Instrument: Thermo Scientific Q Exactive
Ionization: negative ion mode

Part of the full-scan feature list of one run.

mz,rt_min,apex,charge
106.041,5.37,3.5e5,-
74.024,5.37,3.7e4,-
643.662,5.40,3.6e4,-
885.551,5.42,6.2e4,-
425.658,5.47,4.0e4,-
301.108,5.52,6.2e4,-
140.922,5.59,5.3e4,-
70.927,5.59,5.1e4,-
784.339,5.62,8.3e4,-
142.918,5.62,5.2e4,-
335.125,5.74,1.2e5,-
661.330,5.74,6.3e4,-
627.991,5.76,4.4e4,-
106.041,5.79,3.8e5,-
623.330,5.79,4.5e4,-
942.682,5.79,4.0e4,-
371.102,5.81,5.7e4,-
145.051,5.83,4.7e4,-
567.000,5.83,4.1e4,-
440.482,5.86,4.1e4,-
333.110,5.86,4.0e4,-
891.010,5.86,3.8e4,-
511.999,5.88,4.1e4,-
759.501,5.88,3.7e4,-
328.983,5.91,5.4e4,-
215.010,5.91,3.7e4,-
593.501,5.93,5.5e4,-
355.485,5.93,3.9e4,-
729.338,5.95,5.8e4,-
693.669,5.95,3.8e4,-
837.675,5.98,5.0e4,-
728.672,5.98,3.9e4,-
981.344,6.00,4.5e4,-
494.484,6.00,4.1e4,-
675.669,6.03,5.7e4,-
483.320,6.03,4.3e4,-
248.080,6.08,6.3e4,-
696.333,6.08,6.1e4,-
499.989,6.08,6.0e4,-
534.325,6.08,4.7e4,-
